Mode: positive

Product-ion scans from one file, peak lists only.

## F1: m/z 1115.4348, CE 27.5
Product m/z & RA \\
108.0811 & 43 \\
120.0811 & 38 \\
138.0914 & 48 \\
166.0864 & 55 \\
225.1022 & 45 \\
239.1176 & 75 \\
251.1180 & 83 \\
253.1335 & 50 \\
263.1182 & 56 \\
265.1337 & 78 \\
267.1131 & 42 \\
279.1130 & 47 \\
281.1278 & 64 \\
293.1285 & 41 \\
309.1230 & 76 \\
311.1387 & 49 \\
341.1498 & 57 \\
369.1444 & 46 \\
453.1645 & 45 \\
588.2329 & 65 \\
600.2316 & 49 \\
606.2443 & 54 \\
618.2439 & 50 \\
624.2548 & 87 \\
636.2555 & 100 \\
707.3099 & 40 \\
725.3176 & 65 \\
753.3135 & 78 \\

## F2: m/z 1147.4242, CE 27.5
Product m/z & RA \\
108.0812 & 57 \\
110.0968 & 45 \\
120.0810 & 49 \\
138.0914 & 89 \\
163.0392 & 70 \\
166.0865 & 55 \\
225.1026 & 44 \\
237.1024 & 50 \\
239.1183 & 65 \\
251.1180 & 71 \\
253.1334 & 42 \\
263.1185 & 52 \\
265.1338 & 67 \\
267.1132 & 48 \\
281.1278 & 61 \\
293.1283 & 43 \\
309.1233 & 100 \\
311.1378 & 57 \\
327.1331 & 87 \\
369.1447 & 81 \\
371.1621 & 44 \\
496.2083 & 46 \\
508.2065 & 89 \\
604.2269 & 40 \\
629.2642 & 41 \\
634.2365 & 38 \\
640.2484 & 41 \\
652.2493 & 60 \\

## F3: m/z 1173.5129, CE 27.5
Product m/z & RA \\
108.0815 & 53 \\
120.0810 & 41 \\
138.0914 & 57 \\
166.0863 & 51 \\
225.1021 & 50 \\
239.1180 & 71 \\
251.1181 & 88 \\
253.1325 & 47 \\
263.1181 & 49 \\
265.1324 & 63 \\
267.1139 & 46 \\
279.1115 & 66 \\
281.1275 & 77 \\
293.1286 & 50 \\
309.1234 & 68 \\
311.1390 & 48 \\
327.1344 & 56 \\
341.1493 & 64 \\
453.1663 & 63 \\
471.1764 & 56 \\
588.2316 & 39 \\
606.2437 & 70 \\
618.2488 & 69 \\
624.2552 & 75 \\
636.2539 & 100 \\
721.2880 & 44 \\
725.3161 & 82 \\
753.3130 & 72 \\

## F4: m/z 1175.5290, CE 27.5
Product m/z & RA \\
108.0811 & 54 \\
110.0967 & 38 \\
138.0914 & 73 \\
166.0864 & 65 \\
225.1021 & 41 \\
239.1178 & 89 \\
251.1180 & 81 \\
253.1335 & 61 \\
263.1180 & 40 \\
265.1337 & 77 \\
267.1126 & 66 \\
279.1130 & 54 \\
281.1281 & 100 \\
293.1284 & 44 \\
299.1392 & 38 \\
309.1230 & 67 \\
311.1383 & 44 \\
327.1332 & 46 \\
341.1498 & 52 \\
369.1440 & 37 \\
453.1653 & 60 \\
471.1754 & 51 \\
606.2432 & 57 \\
618.2411 & 50 \\
624.2549 & 59 \\
636.2545 & 89 \\
725.3180 & 67 \\
753.3135 & 72 \\

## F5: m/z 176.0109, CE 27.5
Product m/z & RA \\
132.0212 & 100 \\
133.0246 & 3 \\
176.0110 & 18 \\

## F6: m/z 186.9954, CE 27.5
Product m/z & RA \\
55.6540 & 1 \\
67.0262 & 1 \\
69.8148 & 4 \\
82.6991 & 1 \\
104.9928 & 100 \\
126.9858 & 1 \\

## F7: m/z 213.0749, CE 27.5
Product m/z & RA \\
52.9901 & 38 \\
79.1025 & 40 \\
110.0719 & 44 \\
136.1387 & 40 \\
196.0484 & 100 \\
213.0752 & 52 \\

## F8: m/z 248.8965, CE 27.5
Product m/z & RA \\
94.9301 & 100 \\
150.9194 & 3 \\
206.8859 & 21 \\
248.8966 & 15 \\

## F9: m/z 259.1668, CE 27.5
Product m/z & RA \\
57.0706 & 1 \\
72.0814 & 2 \\
90.0918 & 1 \\
91.0549 & 1 \\
95.0862 & 1 \\
105.0705 & 1 \\
117.0698 & 1 \\
119.0855 & 1 \\
131.0860 & 1 \\
145.1012 & 1 \\
147.1165 & 1 \\
157.1013 & 1 \\
159.1168 & 2 \\
171.1166 & 1 \\
173.1323 & 1 \\
199.1480 & 1 \\
201.1634 & 1 \\
259.1669 & 100 \\

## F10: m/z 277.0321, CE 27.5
Product m/z & RA \\
59.9108 & 25 \\
70.0657 & 25 \\
70.9290 & 22 \\
72.0813 & 32 \\
97.8633 & 25 \\
101.0089 & 52 \\
119.0191 & 63 \\
143.0190 & 33 \\
145.0346 & 38 \\
155.0185 & 38 \\
161.0290 & 58 \\
173.0299 & 56 \\
175.0455 & 38 \\
185.0311 & 22 \\
187.0456 & 28 \\
217.0190 & 26 \\
258.2027 & 25 \\
277.0317 & 100 \\

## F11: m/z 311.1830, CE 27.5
Product m/z & RA \\
70.0303 & 2 \\
70.0338 & 1 \\
72.0816 & 1 \\
200.9713 & 1 \\
311.1829 & 100 \\

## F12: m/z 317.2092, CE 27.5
Product m/z & RA \\
55.9153 & 1 \\
56.9659 & 1 \\
60.0455 & 1 \\
67.0551 & 2 \\
70.0661 & 1 \\
79.0548 & 1 \\
81.0341 & 3 \\
81.0707 & 2 \\
88.0763 & 1 \\
91.0549 & 2 \\
95.0497 & 3 \\
95.0858 & 2 \\
105.0704 & 1 \\
109.1014 & 1 \\
119.0858 & 2 \\
123.1170 & 1 \\
133.1013 & 1 \\
145.1015 & 1 \\
205.1580 & 1 \\
317.2091 & 100 \\
